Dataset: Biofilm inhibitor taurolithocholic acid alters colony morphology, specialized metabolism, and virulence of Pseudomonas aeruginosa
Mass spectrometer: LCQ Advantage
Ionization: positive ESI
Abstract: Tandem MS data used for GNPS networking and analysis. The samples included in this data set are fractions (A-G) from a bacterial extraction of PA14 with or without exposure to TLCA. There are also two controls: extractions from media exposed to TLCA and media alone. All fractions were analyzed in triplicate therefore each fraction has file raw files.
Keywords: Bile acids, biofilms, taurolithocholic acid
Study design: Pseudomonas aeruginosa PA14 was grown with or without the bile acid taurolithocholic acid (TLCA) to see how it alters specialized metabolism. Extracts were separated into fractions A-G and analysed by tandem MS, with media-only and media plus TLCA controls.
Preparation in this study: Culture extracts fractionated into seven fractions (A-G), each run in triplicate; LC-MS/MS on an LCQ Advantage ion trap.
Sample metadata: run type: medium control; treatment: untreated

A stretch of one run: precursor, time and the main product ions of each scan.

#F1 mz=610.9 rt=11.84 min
# M/Z	Int.
285.6	116
298.3	105
299.4	116
354.9	1000
355.9	458
373.6	79
387.4	83
415.6	165
563.6	113
577.7	74

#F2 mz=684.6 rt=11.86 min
# M/Z	Int.
208.9	51
241.3	114
268.9	55
284.9	139
354.8	111
358.6	383
372.7	55
428.8	1000
429.9	210
488.4	60

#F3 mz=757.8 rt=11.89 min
# M/Z	Int.
266.9	317
281.1	365
298.4	1000
312.7	144
325.3	160
354.8	202
358.3	282
414.9	324
489.4	137
502.7	802

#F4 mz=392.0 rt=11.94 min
# M/Z	Int.
112.5	39
149.0	1000
150.0	40
166.7	463
259.2	22
259.9	42
260.5	203
277.6	24
278.7	755

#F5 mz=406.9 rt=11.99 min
# M/Z	Int.
228.4	692
284.9	415
316.9	980
323.7	519
335.8	396
338.1	167
343.8	330
362.5	754
389.0	236
398.1	1000

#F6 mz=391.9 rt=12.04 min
# M/Z	Int.
112.6	20
149.0	1000
149.9	31
166.0	51
166.8	422
260.4	196
278.7	729

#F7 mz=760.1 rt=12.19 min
# M/Z	Int.
298.5	1000
299.4	245
345.7	523
358.4	411
359.5	428
429.8	524
502.6	267
503.6	458
504.7	624
589.1	219

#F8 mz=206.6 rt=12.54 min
# M/Z	Int.
114.9	89
164.8	22
170.7	142
173.5	87
174.7	125
176.5	162
178.5	112
188.6	1000
206.6	94

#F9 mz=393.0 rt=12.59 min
# M/Z	Int.
148.9	1000
150.0	389
150.9	54
166.8	425
167.7	276
260.5	111
261.5	110
278.8	399
279.8	819
392.8	55

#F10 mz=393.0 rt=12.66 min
# M/Z	Int.
112.7	56
148.9	1000
149.9	462
150.9	62
166.7	386
167.8	258
260.8	180
261.5	131
278.7	326
279.8	622

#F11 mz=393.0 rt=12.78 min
# M/Z	Int.
149.0	1000
150.0	440
151.0	42
166.8	412
167.7	240
260.2	113
261.5	228
278.7	381
279.8	692
284.1	65

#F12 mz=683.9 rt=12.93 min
# M/Z	Int.
281.0	131
284.6	100
340.8	55
342.5	57
355.1	43
357.5	187
358.4	1000
372.3	92
428.8	915
496.0	58

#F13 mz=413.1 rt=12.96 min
# M/Z	Int.
128.8	32
188.9	26
300.9	352
301.9	35
310.5	21
323.8	20
395.1	51
405.2	33
409.7	20
413.1	1000

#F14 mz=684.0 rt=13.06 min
# M/Z	Int.
238.4	86
284.6	186
298.5	137
325.0	74
349.5	74
357.9	266
358.6	644
372.5	96
386.7	76
428.8	1000

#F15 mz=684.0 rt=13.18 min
# M/Z	Int.
207.0	46
325.0	100
340.9	67
354.8	153
358.5	740
372.5	100
412.7	46
428.9	1000
460.4	51
488.9	97

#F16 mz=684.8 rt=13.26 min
# M/Z	Int.
238.3	33
325.0	55
354.8	128
355.8	41
358.5	442
359.6	69
372.5	59
428.8	1000
429.9	174
460.4	69

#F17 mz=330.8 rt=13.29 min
# M/Z	Int.
104.6	51
170.8	32
173.5	31
184.9	39
251.4	127
252.6	33
295.0	1000
302.6	39
312.0	48
312.9	153

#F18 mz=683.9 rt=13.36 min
# M/Z	Int.
220.6	52
268.7	91
325.0	69
340.9	93
342.2	49
354.6	86
358.4	763
372.7	109
428.8	1000
460.7	53

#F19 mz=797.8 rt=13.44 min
# M/Z	Int.
610.5	1000
667.3	679
673.5	770
752.5	168
763.3	827
795.9	160

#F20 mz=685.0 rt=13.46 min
# M/Z	Int.
325.1	43
340.8	57
354.8	142
357.8	69
358.6	510
359.6	90
372.6	90
428.8	1000
429.8	258
460.5	67

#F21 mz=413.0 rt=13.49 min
# M/Z	Int.
188.6	31
300.9	273
302.1	24
312.4	38
331.9	24
334.3	14
348.9	19
383.6	21
395.0	19
413.1	1000

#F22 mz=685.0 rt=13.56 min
# M/Z	Int.
284.7	34
342.3	48
354.8	120
357.3	68
358.5	402
359.5	169
372.7	41
428.8	1000
429.8	187
460.5	65

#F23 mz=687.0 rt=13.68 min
# M/Z	Int.
354.8	59
356.8	104
358.6	160
359.5	109
360.4	296
372.6	59
428.9	479
429.9	414
430.9	1000
431.8	84

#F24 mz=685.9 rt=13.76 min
# M/Z	Int.
354.7	101
355.9	134
357.7	112
358.7	626
359.6	377
360.5	97
373.6	161
428.9	748
429.9	1000
430.7	162

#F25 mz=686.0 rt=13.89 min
# M/Z	Int.
268.7	81
354.9	175
356.0	99
358.5	372
359.7	283
360.6	97
372.4	70
428.9	694
429.8	1000
430.8	173

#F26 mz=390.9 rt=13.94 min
# M/Z	Int.
149.0	1000
163.0	25
166.1	36
166.8	463
260.4	116
277.9	28
278.7	618

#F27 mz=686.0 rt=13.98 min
# M/Z	Int.
354.9	84
355.8	113
358.5	449
359.5	314
360.5	117
373.7	88
428.8	642
429.9	1000
430.8	285
460.6	86

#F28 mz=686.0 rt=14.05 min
# M/Z	Int.
286.2	48
326.6	50
354.8	82
358.4	478
359.6	200
360.5	297
372.6	53
428.8	406
429.9	1000
430.8	406

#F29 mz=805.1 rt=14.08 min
# M/Z	Int.
300.9	67
412.5	87
413.1	747
414.1	1000
443.7	49
470.0	31
471.9	31
609.3	66
705.0	69
805.2	229

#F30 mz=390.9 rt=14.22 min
# M/Z	Int.
112.6	24
149.0	1000
163.1	26
166.7	538
180.8	25
260.5	136
278.7	677

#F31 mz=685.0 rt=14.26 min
# M/Z	Int.
284.7	83
298.3	59
340.8	48
354.9	136
357.8	105
358.5	519
359.6	203
428.8	1000
429.8	265
460.6	53

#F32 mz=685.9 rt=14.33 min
# M/Z	Int.
341.1	88
354.9	116
356.0	191
358.5	546
359.4	600
360.6	255
373.5	119
428.9	684
429.8	1000
430.8	311

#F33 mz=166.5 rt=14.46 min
# M/Z	Int.
108.9	68
120.0	217
133.4	67
134.7	1000
148.3	74
148.9	396
149.9	39
152.6	577
162.9	65
166.4	67

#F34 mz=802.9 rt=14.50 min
# M/Z	Int.
347.7	193
476.1	260
481.3	114
523.8	293
530.9	1000
543.2	204
597.8	160
675.0	218
727.5	123
766.1	115

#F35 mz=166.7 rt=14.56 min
# M/Z	Int.
96.2	58
108.8	61
119.9	100
134.7	804
137.7	95
147.4	49
149.0	458
150.0	41
152.5	1000
166.7	377

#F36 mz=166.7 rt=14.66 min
# M/Z	Int.
74.7	94
120.0	288
120.9	116
133.0	106
134.7	1000
148.8	497
151.5	50
152.6	861
162.3	48
166.6	199

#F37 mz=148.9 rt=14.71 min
# M/Z	Int.
102.6	55
116.6	1000
120.9	64
129.3	112
130.0	49
134.5	183
148.9	65

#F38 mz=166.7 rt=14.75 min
# M/Z	Int.
104.9	57
119.9	297
130.2	89
134.6	1000
135.7	31
148.8	650
149.5	151
152.7	750
162.9	101
166.6	364

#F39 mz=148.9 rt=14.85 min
# M/Z	Int.
73.1	25
101.7	22
106.8	27
116.6	1000
118.9	35
120.9	139
130.0	31
134.5	269
148.8	96

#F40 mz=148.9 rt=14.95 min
# M/Z	Int.
104.7	35
115.9	254
116.6	1000
120.9	366
130.6	33
134.4	698
148.9	108

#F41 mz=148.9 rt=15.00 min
# M/Z	Int.
116.6	1000
129.8	31
134.4	340
149.0	512

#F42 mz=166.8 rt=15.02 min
# M/Z	Int.
74.8	58
105.4	34
119.8	261
124.7	37
133.6	63
134.7	780
138.9	73
148.8	281
152.5	1000
166.6	640

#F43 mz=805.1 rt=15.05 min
# M/Z	Int.
300.9	61
413.1	967
414.1	1000
649.1	54
688.8	48
754.7	122
786.2	130
802.0	26

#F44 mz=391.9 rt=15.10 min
# M/Z	Int.
112.7	33
149.0	1000
163.0	37
166.8	551
260.4	234
277.7	27
278.7	786
279.6	27

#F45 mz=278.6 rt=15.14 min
# M/Z	Int.
149.0	1000
166.5	220
180.9	57
204.1	388
204.7	732

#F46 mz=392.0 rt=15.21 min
# M/Z	Int.
112.7	75
149.0	1000
166.7	561
167.7	28
180.6	45
259.6	67
260.4	151
278.0	40
278.8	648
279.8	46

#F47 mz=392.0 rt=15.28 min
# M/Z	Int.
112.5	40
149.0	1000
162.9	35
166.7	525
180.8	35
259.3	56
260.4	223
278.0	66
278.7	959
279.8	59

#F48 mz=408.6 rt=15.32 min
# M/Z	Int.
148.8	601
170.8	1000
207.0	246
209.1	43
261.7	188
273.1	306
380.0	78
384.9	512
391.0	286
392.4	192

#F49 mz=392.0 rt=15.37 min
# M/Z	Int.
112.6	46
149.0	1000
150.1	38
163.0	34
166.7	477
167.7	25
180.8	45
260.5	161
278.7	733

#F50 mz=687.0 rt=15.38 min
# M/Z	Int.
356.0	101
356.8	140
358.7	246
359.7	215
360.6	359
374.5	103
428.8	462
429.9	499
430.8	1000
431.8	132

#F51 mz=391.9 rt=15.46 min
# M/Z	Int.
112.5	55
149.0	1000
166.7	529
180.6	36
260.5	193
261.3	22
278.7	722

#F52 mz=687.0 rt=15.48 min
# M/Z	Int.
354.9	99
356.9	100
358.6	288
359.5	146
360.4	331
372.7	91
428.8	445
429.9	413
430.8	1000
431.8	110

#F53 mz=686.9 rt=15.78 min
# M/Z	Int.
298.6	61
354.9	86
357.0	83
358.4	212
359.7	257
360.5	254
372.2	64
428.9	392
429.8	399
430.8	1000

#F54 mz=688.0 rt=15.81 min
# M/Z	Int.
342.8	150
356.9	204
358.1	168
358.9	230
359.9	279
360.7	199
361.5	156
429.8	439
430.9	695
431.8	1000

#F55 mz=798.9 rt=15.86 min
# M/Z	Int.
459.4	110
600.9	51
603.1	409
634.6	508
636.2	77
646.1	159
736.3	213
781.1	1000

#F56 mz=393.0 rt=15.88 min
# M/Z	Int.
149.0	1000
150.0	549
150.8	48
166.7	458
167.8	204
168.8	68
260.7	134
261.6	201
278.8	368
279.7	654

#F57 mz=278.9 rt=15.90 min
# M/Z	Int.
112.6	193
130.7	150
148.9	1000
166.9	442
204.6	529
206.7	144
246.9	142
260.8	310
263.4	339
264.7	296

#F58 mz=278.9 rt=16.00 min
# M/Z	Int.
92.9	69
123.9	62
148.8	647
165.2	91
166.7	1000
204.6	296
223.7	68
238.2	70
250.2	394
250.8	130

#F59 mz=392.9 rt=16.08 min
# M/Z	Int.
149.0	1000
149.9	622
151.0	50
166.7	666
167.8	374
260.1	114
260.8	161
261.6	202
278.8	558
279.8	900

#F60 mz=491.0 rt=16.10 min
# M/Z	Int.
181.4	125
266.6	1000
284.3	232
368.0	220
377.9	319
378.7	907
409.6	214
426.9	215
441.4	187
446.7	399

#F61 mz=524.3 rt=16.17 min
# M/Z	Int.
279.8	518
341.1	379
355.0	466
367.6	451
409.9	314
421.9	345
423.8	1000
427.1	304
491.1	279
506.5	347

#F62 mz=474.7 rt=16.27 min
# M/Z	Int.
334.5	967
348.8	226
350.9	193
351.9	641
352.6	1000
362.7	256
366.3	693
380.2	466
394.4	362
474.9	113

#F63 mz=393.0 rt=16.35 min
# M/Z	Int.
149.0	1000
150.0	619
166.8	550
167.7	312
259.8	58
260.6	188
261.6	276
278.8	597
279.8	751
280.8	71

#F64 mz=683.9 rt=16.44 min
# M/Z	Int.
238.8	48
268.9	66
284.6	71
340.8	73
354.7	163
357.7	61
358.4	625
372.5	99
428.8	1000
460.3	61

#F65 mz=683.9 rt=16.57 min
# M/Z	Int.
284.8	44
340.8	49
354.8	130
356.6	38
357.8	41
358.5	632
372.7	94
386.3	39
428.8	1000
460.4	61

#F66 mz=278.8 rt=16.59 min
# M/Z	Int.
136.4	96
149.0	426
166.7	365
204.4	1000
219.2	94
251.7	100
259.9	335
261.0	100
276.7	46

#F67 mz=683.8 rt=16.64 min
# M/Z	Int.
269.0	36
284.7	58
298.6	118
342.4	48
354.8	127
357.6	44
358.5	577
372.6	65
428.8	1000
460.3	42

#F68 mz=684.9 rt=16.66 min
# M/Z	Int.
284.6	55
298.8	36
354.8	111
358.4	445
359.6	52
372.4	95
428.8	1000
429.8	182
444.8	36
459.9	41

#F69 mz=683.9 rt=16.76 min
# M/Z	Int.
284.6	87
298.6	120
325.1	59
342.2	93
354.9	146
358.5	973
372.7	78
428.7	1000
446.5	51
460.6	105

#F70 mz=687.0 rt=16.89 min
# M/Z	Int.
357.0	92
358.6	282
359.7	333
360.7	213
372.6	64
374.5	80
428.8	476
429.9	423
430.8	1000
431.8	95

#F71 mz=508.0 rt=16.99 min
# M/Z	Int.
307.0	196
320.9	208
337.6	427
358.0	500
364.9	1000
369.6	147
395.9	294
414.9	464
434.8	210
462.3	234

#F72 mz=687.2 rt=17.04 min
# M/Z	Int.
325.8	125
357.6	189
358.6	303
359.6	442
360.4	675
361.5	289
428.8	307
429.8	494
430.8	1000
431.8	660

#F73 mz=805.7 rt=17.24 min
# M/Z	Int.
284.0	167
340.6	140
413.2	1000
414.1	731
415.0	739
731.7	140
736.7	355
773.0	258
778.2	135
785.6	187

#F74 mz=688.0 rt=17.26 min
# M/Z	Int.
358.6	398
359.4	255
360.4	633
361.5	204
362.6	137
429.2	155
429.9	741
430.9	603
431.8	1000
432.9	335

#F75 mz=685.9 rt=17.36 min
# M/Z	Int.
354.8	148
355.8	95
357.8	93
358.5	377
359.5	210
373.6	65
428.8	649
429.8	1000
430.9	97
461.6	51

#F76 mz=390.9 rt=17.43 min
# M/Z	Int.
112.6	34
148.3	41
149.0	1000
163.0	26
166.7	500
180.6	24
260.4	142
278.7	782

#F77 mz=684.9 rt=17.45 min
# M/Z	Int.
224.7	38
354.9	150
356.8	35
358.5	522
359.5	57
372.5	118
428.2	48
428.8	1000
429.8	161
460.6	68

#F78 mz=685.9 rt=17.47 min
# M/Z	Int.
355.8	142
357.9	109
358.6	517
359.6	336
360.6	110
373.6	113
428.8	730
429.8	1000
430.8	321
461.6	98

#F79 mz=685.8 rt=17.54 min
# M/Z	Int.
298.6	59
354.9	119
355.9	113
358.5	296
359.5	393
373.6	61
428.8	536
429.9	1000
430.8	65
461.4	63

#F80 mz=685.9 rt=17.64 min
# M/Z	Int.
355.0	77
355.8	105
358.0	119
358.7	319
359.6	198
372.5	110
373.7	63
428.9	768
429.8	1000
430.8	203

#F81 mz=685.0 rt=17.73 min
# M/Z	Int.
354.9	112
356.0	47
358.5	433
359.4	39
371.2	29
372.5	100
373.7	43
428.8	1000
429.8	148
460.5	49

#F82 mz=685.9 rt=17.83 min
# M/Z	Int.
299.1	87
354.8	95
355.8	131
358.5	574
359.5	433
373.7	144
428.9	738
429.9	1000
430.9	124
461.3	136

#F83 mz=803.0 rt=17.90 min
# M/Z	Int.
278.5	92
412.9	1000
608.0	138
609.2	282
647.0	147
649.1	103
707.5	95
723.2	46
729.7	44
769.8	56

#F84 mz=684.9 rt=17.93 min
# M/Z	Int.
284.7	45
354.8	106
357.4	67
358.5	526
359.4	59
372.6	90
428.8	1000
429.8	180
445.0	37
460.6	36

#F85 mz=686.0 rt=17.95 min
# M/Z	Int.
354.8	117
355.8	92
358.5	471
359.5	427
360.6	115
372.4	77
428.9	737
429.8	1000
430.8	147
460.4	66

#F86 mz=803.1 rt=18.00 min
# M/Z	Int.
413.0	1000
444.3	97
462.0	59
621.6	265
763.3	368
770.3	106
785.4	252
790.3	22
801.4	179

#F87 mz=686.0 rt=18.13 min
# M/Z	Int.
342.0	53
354.9	123
355.9	107
357.9	93
358.6	428
359.6	400
360.6	135
428.8	407
429.8	1000
430.8	337

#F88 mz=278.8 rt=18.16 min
# M/Z	Int.
149.0	1000
166.7	985
199.0	152
200.1	146
204.5	686
243.3	122
246.6	216
254.8	444
259.4	61
279.0	86

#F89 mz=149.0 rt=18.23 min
# M/Z	Int.
84.9	73
101.4	34
102.4	52
104.9	37
116.6	1000
121.1	67
129.8	185
130.9	140
134.5	390
149.2	90

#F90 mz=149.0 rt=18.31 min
# M/Z	Int.
84.9	32
102.7	31
116.6	1000
128.9	33
130.0	49
132.8	57
134.6	351
149.0	239

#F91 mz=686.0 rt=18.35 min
# M/Z	Int.
354.9	130
355.9	127
358.4	396
359.5	535
360.5	108
372.5	55
428.8	783
429.8	1000
430.8	179
461.0	58

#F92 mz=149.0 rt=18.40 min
# M/Z	Int.
84.7	38
93.0	35
101.9	51
115.9	33
116.6	1000
130.8	28
132.6	39
134.0	210
134.6	143
148.8	159

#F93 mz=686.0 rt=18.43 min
# M/Z	Int.
354.9	90
355.9	109
358.0	89
358.7	381
359.6	328
360.6	122
372.6	100
428.8	550
429.8	1000
430.8	221

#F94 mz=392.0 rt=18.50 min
# M/Z	Int.
112.6	46
149.0	1000
162.9	43
166.8	565
180.8	48
259.7	57
260.4	203
278.0	27
278.8	695
279.6	29

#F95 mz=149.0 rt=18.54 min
# M/Z	Int.
116.0	24
116.6	1000
129.9	51
134.5	248
136.2	34
148.8	103

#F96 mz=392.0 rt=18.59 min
# M/Z	Int.
112.7	50
149.0	1000
150.1	25
162.9	53
166.7	498
180.7	41
259.6	57
260.5	241
278.7	800
279.7	33

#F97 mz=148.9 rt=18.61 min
# M/Z	Int.
72.6	45
102.5	62
104.9	32
115.4	36
116.6	1000
129.7	93
130.8	22
131.9	34
134.5	240
149.0	219

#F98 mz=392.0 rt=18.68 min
# M/Z	Int.
112.6	43
149.0	1000
162.8	27
165.7	23
166.7	585
260.4	215
277.6	27
278.8	797

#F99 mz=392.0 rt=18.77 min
# M/Z	Int.
112.5	38
149.0	1000
149.7	45
163.0	32
166.7	518
180.6	45
259.2	26
260.4	209
278.7	956
279.7	36

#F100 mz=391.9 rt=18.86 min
# M/Z	Int.
149.0	1000
163.1	26
166.7	389
180.8	31
260.4	196
277.8	38
278.7	563
